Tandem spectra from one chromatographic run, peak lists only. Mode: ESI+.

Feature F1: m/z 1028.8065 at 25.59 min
399.4100 9
401.3767 8
504.3987 37
522.5727 4
682.7177 6
683.4996 4
746.5768 21
764.6191 100
844.6577 12
845.8204 19
900.7924 5
911.5726 4
946.7494 24
966.0912 4
967.7748 11
968.7601 67
969.6987 17
970.7306 12
982.9184 7
998.8168 15
1009.8624 5
1010.9187 15

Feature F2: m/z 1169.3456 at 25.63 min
541.5943 27
836.9487 29
858.7341 39
901.0557 31
967.3664 30
1020.4550 31
1024.9971 55
1025.9568 94
1026.8356 81
1044.0876 35
1051.0541 55
1051.8907 82
1053.0930 64
1084.6807 39
1086.1754 30
1088.8341 33
1097.0051 46
1102.4153 100
1111.3645 69
1123.7726 32
1152.4392 30
1153.1361 84

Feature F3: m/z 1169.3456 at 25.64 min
605.5383 8
904.9657 7
992.7411 6
1010.2217 6
1024.9751 33
1025.9417 20
1026.7823 6
1050.8473 100
1051.9080 32
1052.9634 17
1082.9979 9
1083.9974 6
1086.8247 9
1087.8076 8
1101.7661 7
1108.3906 7
1109.0361 10
1110.0089 10
1111.0791 8
1150.1072 6
1150.9779 26
1151.9565 26

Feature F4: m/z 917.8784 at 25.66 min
605.9323 100
618.6454 3
899.8651 16

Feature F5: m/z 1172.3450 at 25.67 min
322.2988 12
340.7924 11
605.5880 12
648.2478 13
816.5758 9
836.7892 15
843.7086 15
865.8763 11
892.5391 20
917.1743 11
919.6443 12
920.4450 13
1022.5819 10
1025.7678 13
1027.5360 11
1046.5813 11
1075.8397 12
1096.8737 9
1099.6135 17
1104.8871 18
1141.1322 11
1153.9047 100

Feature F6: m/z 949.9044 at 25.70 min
268.3219 4
605.6920 100
606.3063 47

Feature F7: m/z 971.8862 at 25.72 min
634.7127 2
840.9669 6
896.0209 5
940.0128 100
940.9822 39
953.9992 4

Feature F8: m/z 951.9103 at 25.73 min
132.0659 3
184.0742 2
268.3010 8
269.3044 7
338.3065 16
339.3097 16
340.3126 5
399.3593 80
400.3626 100
401.3655 39
605.6000 22
606.6032 73
607.6063 70
951.9126 9

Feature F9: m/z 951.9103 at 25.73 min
268.3381 3
399.4089 58
400.4025 67
401.4176 24
605.7663 35
606.6931 100
607.6529 90
608.2586 3
934.0051 3

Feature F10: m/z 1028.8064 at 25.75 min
504.4155 14
680.6486 8
746.5515 26
764.6531 44
845.7994 16
854.6827 10
884.6227 12
912.5744 16
943.6602 11
946.7547 47
950.8441 7
954.9820 8
968.7718 33
969.7684 24
982.7759 22
995.8761 97
996.9527 100
998.8718 42
999.7431 11
1009.8529 25
1010.7424 35
1012.8926 11

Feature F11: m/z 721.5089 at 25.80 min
184.0428 100
185.2085 9
211.9734 10
364.3431 13
366.4434 12
397.3088 23
437.2692 17
520.4730 13
548.6406 8
562.4768 8
580.5023 8
597.6787 20
621.5870 16
632.8671 15
636.4454 9
639.9984 13
659.6241 8
661.2134 40
663.5071 17
702.6017 43
703.6163 39
704.5946 11

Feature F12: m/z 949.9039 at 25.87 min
132.0661 2
146.9823 33
268.3011 8
338.3064 20
399.3594 100
605.6001 68
744.6970 12
765.6730 2
766.6793 21
890.6727 7
949.9059 2

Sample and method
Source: Homo sapiens
Acquired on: LTQ Orbitrap Velos
Preparation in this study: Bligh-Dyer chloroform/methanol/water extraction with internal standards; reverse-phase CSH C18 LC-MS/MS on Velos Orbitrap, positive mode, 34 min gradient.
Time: 48 h
Strain: HEK293T
Treatment: viral protein orf7b plasmid
Material: cells
Study: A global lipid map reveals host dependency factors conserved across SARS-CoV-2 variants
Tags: SARS-CoV-2, coronavirus, COVID-19, lipidomics, triacylglycerol, lipid droplets
